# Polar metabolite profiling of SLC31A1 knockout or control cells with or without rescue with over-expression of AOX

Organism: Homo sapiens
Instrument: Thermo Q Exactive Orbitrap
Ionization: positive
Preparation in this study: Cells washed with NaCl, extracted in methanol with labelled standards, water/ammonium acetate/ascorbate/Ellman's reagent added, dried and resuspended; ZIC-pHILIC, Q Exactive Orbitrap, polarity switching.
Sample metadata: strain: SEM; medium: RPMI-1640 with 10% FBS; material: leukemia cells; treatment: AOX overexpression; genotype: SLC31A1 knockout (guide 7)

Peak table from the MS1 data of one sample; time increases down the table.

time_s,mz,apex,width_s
528,312.092,2.1e5,39
528,249.060,2.0e5,19
528,318.092,1.9e5,13
528,398.032,1.8e5,12
528,314.107,1.8e5,19
528,412.097,1.6e5,12
528,205.082,1.6e5,16
528,127.021,1.6e5,10
528,176.055,1.5e5,36
528,458.086,1.5e5,22
528,387.102,1.5e5,16
528,436.107,1.4e5,28
528,611.081,1.4e5,13
528,447.111,1.4e5,25
528,143.049,1.3e5,13
528,128.026,1.3e5,12
528,234.061,1.3e5,30
528,736.097,1.3e5,6
528,282.081,1.2e5,24
528,562.104,1.2e5,10
528,126.018,1.1e5,7
528,108.011,1.1e5,12
528,320.097,1.0e5,79
528,417.068,9.4e4,16
529,374.129,4.3e5,12
529,377.086,4.3e5,21
529,324.091,3.8e5,37
529,95.013,3.5e5,18
529,486.071,3.5e5,21
529,260.076,3.3e5,39
529,218.066,3.1e5,21
529,306.081,2.6e5,27
529,237.006,2.5e5,16
529,267.118,2.5e5,49
529,394.077,2.5e5,22
529,405.099,2.1e5,42
529,255.017,1.9e5,16
529,270.054,1.7e5,34
529,456.071,1.6e5,28
529,285.058,1.5e5,31
529,170.045,1.4e5,30
529,113.023,1.3e5,22
529,485.074,1.3e5,16
529,552.102,1.2e5,15
529,338.085,1.1e5,50
529,304.084,8.9e4,13
529,333.069,8.4e4,10
529,308.097,8.3e4,18
529,171.040,7.9e4,10
531,206.066,3.7e5,13
531,304.065,2.6e5,16
531,307.065,2.0e5,19
531,486.144,1.3e5,7
531,143.082,1.1e5,41
531,289.103,1.0e5,15
531,633.064,8.2e4,9
532,329.145,3.9e5,18
532,72.081,2.9e5,13
532,408.112,2.6e5,39
532,146.045,1.7e5,21
532,128.034,1.6e5,37
532,423.123,1.6e5,25
532,258.054,1.4e5,36
532,431.078,1.3e5,19
532,159.029,9.4e4,9
533,532.088,3.3e5,15
533,288.069,2.8e5,16
533,385.134,2.5e5,19
533,273.072,2.5e5,24
533,97.027,2.2e5,15
533,98.984,2.1e5,9
533,130.043,2.0e5,13
533,337.087,1.9e5,21
533,442.118,1.6e5,21
533,92.016,1.5e5,10
533,405.113,1.5e5,41
533,424.108,1.4e5,40
533,373.036,1.4e5,16
533,248.035,1.3e5,24
533,87.016,1.0e5,9
533,584.067,1.0e5,6
533,158.045,9.5e4,27
533,375.052,9.5e4,9
533,422.140,8.5e4,36
535,379.086,3.6e5,24
535,130.044,3.5e5,12
535,416.067,2.5e5,28
535,327.070,2.0e5,16
535,276.998,1.8e5,18
535,197.056,1.4e5,33
535,277.074,1.2e5,30
535,314.134,1.2e5,34
535,693.130,1.1e5,30
535,177.066,1.0e5,13
536,460.053,1.2e5,39
536,381.101,7.9e4,7
536,393.081,7.0e4,9
538,446.085,1.9e5,10
538,73.789,1.5e5,6
538,430.063,1.5e5,16
538,394.144,1.4e5,33
538,345.079,1.4e5,40
538,351.056,1.2e5,19
538,251.113,1.1e5,58
538,303.069,1.1e5,46
538,406.096,9.9e4,18
538,365.081,8.6e4,12
539,363.091,3.6e5,27
539,375.039,2.5e5,27
539,381.112,1.5e5,30
539,85.028,1.5e5,18
539,429.059,1.3e5,27
539,85.052,1.2e5,10
539,346.087,1.2e5,27
539,331.065,9.7e4,24
541,789.124,1.6e5,13
541,363.113,1.3e5,24
541,311.108,1.2e5,36
541,365.106,1.0e5,62
541,410.072,1.0e5,22
541,460.075,8.1e4,12
542,428.138,2.7e5,36
542,130.089,2.6e5,12
542,73.790,2.1e5,9
542,848.125,2.0e5,12
542,147.124,1.7e5,12
542,414.123,1.4e5,47
542,187.072,9.7e4,7
544,88.039,4.3e5,9
544,281.061,1.4e5,49
544,124.063,1.3e5,36
544,214.082,1.3e5,16
544,200.068,1.2e5,9
544,431.057,1.1e5,16
544,190.119,1.1e5,15
544,449.068,9.3e4,27
544,271.043,9.3e4,18
544,155.034,7.5e4,15
544,395.128,7.3e4,18
545,525.156,4.1e5,10
545,74.023,3.8e5,12
545,157.061,3.4e5,13
545,134.058,2.8e5,12
545,543.167,2.3e5,13
545,200.055,2.0e5,41
545,301.113,1.9e5,9
545,434.096,1.7e5,27
545,492.114,1.6e5,10
545,457.129,1.6e5,9
545,403.083,1.5e5,40
545,225.039,1.3e5,15
545,209.045,9.6e4,12
545,415.097,9.3e4,34
545,168.113,9.2e4,24
545,253.092,8.8e4,12
547,254.087,1.4e5,12
547,407.128,1.3e5,50
547,321.079,1.2e5,25
547,249.103,1.1e5,7
547,409.096,1.0e5,36
547,205.082,6.9e4,12
548,295.113,3.9e5,49
548,301.052,3.5e5,15
548,364.097,3.0e5,19
548,265.111,2.8e5,34
548,339.070,2.8e5,41
548,380.117,2.4e5,43
548,346.063,2.0e5,18
548,272.088,2.0e5,16
548,420.124,1.9e5,18
548,231.061,1.7e5,13
548,569.144,1.5e5,15
548,345.042,1.4e5,12
548,241.082,1.1e5,24
548,328.076,1.0e5,10
548,318.092,9.7e4,9
548,126.055,9.6e4,25
548,304.113,9.1e4,7
548,400.097,9.0e4,15
548,343.113,8.0e4,18
548,274.080,7.9e4,10
548,450.104,7.8e4,9
548,323.079,7.4e4,12
548,344.097,7.4e4,9
548,164.091,6.7e4,10
550,144.066,3.2e5,16
550,172.060,3.1e5,25
550,127.039,2.3e5,15
550,301.066,1.3e5,10
550,323.144,1.1e5,9
550,244.165,1.0e5,25
550,72.044,5.8e4,12
551,410.128,3.4e5,31
551,340.086,2.9e5,18
551,360.139,1.5e5,22
551,431.078,1.3e5,15
551,421.107,1.2e5,34
551,389.070,1.2e5,16
551,267.098,1.1e5,7
551,359.059,8.4e4,19
551,359.127,8.0e4,22
553,164.055,3.4e5,15
553,666.130,2.7e5,13
553,224.076,2.6e5,13
553,444.134,2.2e5,24
553,316.063,2.2e5,18
553,386.118,1.8e5,22
553,449.089,1.3e5,46
553,473.118,1.3e5,9
553,373.074,1.2e5,52
553,202.119,9.4e4,27
553,317.047,8.7e4,19
553,190.050,8.7e4,22
553,449.103,8.4e4,72
553,194.085,7.5e4,12
553,257.096,6.7e4,12
553,352.123,5.6e4,18
554,323.108,3.7e5,22
554,291.068,3.3e5,13
554,238.092,2.6e5,41
554,180.087,2.1e5,21
554,363.052,1.9e5,13
554,305.086,1.4e5,22
554,266.134,1.2e5,30
554,128.071,8.6e4,27
554,486.144,6.3e4,13
554,360.113,6.2e4,15
556,361.182,3.7e5,15
556,407.080,1.8e5,25
556,432.123,1.1e5,21
556,279.090,7.3e4,25
557,347.095,2.5e5,16
557,412.040,1.5e5,9
557,232.093,1.3e5,22
557,175.071,1.0e5,12
557,365.069,1.0e5,19
557,315.080,9.5e4,24
557,358.097,8.6e4,10
557,100.076,7.7e4,12
559,100.087,3.7e5,24
559,369.053,2.3e5,24
559,101.060,1.9e5,18
559,196.060,1.7e5,25
559,494.150,1.2e5,13
560,148.052,2.4e5,13
560,88.112,1.6e5,33
560,148.050,1.3e5,10
560,507.113,1.2e5,7
560,602.156,8.2e4,13
560,130.065,6.3e4,10
562,110.057,4.2e5,15
562,130.046,4.0e5,12
562,130.090,1.7e5,13
562,197.092,1.5e5,40
562,146.165,1.5e5,42
562,371.040,9.7e4,15
562,384.113,8.7e4,13
562,79.043,6.0e4,12
563,130.056,2.5e5,10
563,85.028,2.3e5,13
563,190.082,1.7e5,31
563,317.082,1.5e5,7
563,150.076,1.4e5,13
563,227.103,1.2e5,10
563,269.099,1.2e5,30
563,556.148,1.1e5,13
563,280.136,9.6e4,70
563,177.090,9.4e4,10
563,132.057,8.3e4,10
563,268.129,6.6e4,12
563,510.144,5.3e4,6
565,130.054,4.0e5,15
565,85.048,3.2e5,15
565,475.047,2.3e5,7
565,130.010,2.3e5,13
565,238.045,1.7e5,9
565,438.095,1.6e5,34
565,153.071,1.5e5,13
565,89.055,1.3e5,12
565,192.024,1.2e5,9
565,163.133,1.1e5,28
565,80.049,9.8e4,16
565,167.154,9.5e4,407
565,107.065,9.0e4,12
565,331.001,8.2e4,7
565,75.031,7.7e4,9
565,158.165,7.6e4,16
565,143.154,7.2e4,6
565,313.143,5.0e4,10
566,537.042,3.1e5,24
566,95.060,1.7e5,36
566,476.113,1.2e5,9
566,164.103,1.1e5,12
566,253.104,9.9e4,165
566,242.077,7.2e4,10
568,538.137,1.1e5,10
568,421.109,7.0e4,7
568,309.226,6.4e4,19
569,156.042,4.2e5,18
569,399.128,2.1e5,10
569,247.166,1.0e5,27
569,180.066,9.9e4,27
569,446.067,8.5e4,7
569,110.060,7.7e4,9
571,516.152,2.5e5,10
571,389.120,2.2e5,9
571,184.044,1.5e5,19
572,427.104,3.6e5,9
572,71.073,1.8e5,10
572,80.973,1.7e5,9
572,428.092,8.1e4,27
572,461.358,7.4e4,22
572,113.071,6.4e4,19
572,112.087,5.8e4,12
574,222.029,2.9e5,16
574,134.045,2.4e5,13
574,242.126,2.4e5,12
574,239.149,1.3e5,37
574,279.158,1.2e5,42
574,178.123,9.7e4,86
574,96.044,9.1e4,100
574,140.126,5.6e4,18
575,166.026,3.4e5,15
575,871.194,1.7e5,6
575,321.053,1.6e5,12
575,76.458,1.6e5,9
575,128.143,1.5e5,113
575,298.096,1.2e5,16
575,462.092,8.7e4,9
575,161.165,7.8e4,24
576,321.044,2.0e5,18
576,80.973,2.0e5,12
576,263.049,1.7e5,16
576,376.025,1.7e5,7
576,296.131,9.1e4,205
576,257.096,6.2e4,18
578,463.088,2.2e5,19
578,122.096,1.9e5,79
578,186.053,1.7e5,15
578,345.105,1.3e5,10
578,92.046,8.4e4,18
578,70.065,6.2e4,18
579,114.091,3.4e5,28
579,306.075,1.6e5,13
579,405.196,8.6e4,6
579,350.107,7.9e4,71
579,346.086,7.0e4,15
579,327.070,5.7e4,9
581,543.026,8.8e4,7
581,141.066,8.6e4,91
581,264.071,5.9e4,6
581,315.079,4.7e4,7
582,172.072,3.5e5,25
582,378.067,2.6e5,9
582,368.117,1.8e5,39
582,214.091,1.1e5,12
582,291.130,6.6e4,10
582,171.040,6.6e4,15
582,126.055,6.4e4,10
582,208.154,5.6e4,7
584,140.011,3.6e5,13
584,195.003,2.8e5,10
584,428.138,1.7e5,31
584,250.998,1.5e5,7
584,336.139,1.4e5,12
584,416.053,9.1e4,9
584,139.087,8.7e4,51
584,154.050,5.8e4,9
585,356.086,2.5e5,12
585,277.055,1.4e5,21
585,311.108,1.2e5,18
585,148.067,1.2e5,13
585,162.055,1.1e5,39
585,275.107,8.6e4,21
585,232.093,8.5e4,12
585,140.034,7.1e4,63
585,264.090,7.0e4,24
585,285.071,5.0e4,7
587,244.093,9.7e4,33
587,262.092,9.4e4,21
587,269.099,9.3e4,226
587,247.166,8.5e4,124
587,146.980,8.1e4,104
587,154.061,8.1e4,19
587,429.123,5.8e4,19
587,374.107,4.8e4,15
588,210.061,3.9e5,31
588,212.055,3.0e5,16
588,166.063,2.9e5,9
588,600.049,1.6e5,13
588,450.004,1.5e5,19
588,622.028,1.4e5,12
588,602.155,1.3e5,27
588,308.097,1.3e5,34
588,361.134,1.2e5,16
588,238.092,1.0e5,27
588,357.139,8.9e4,22
588,633.081,8.6e4,15
588,218.066,8.1e4,27
588,574.159,8.1e4,72
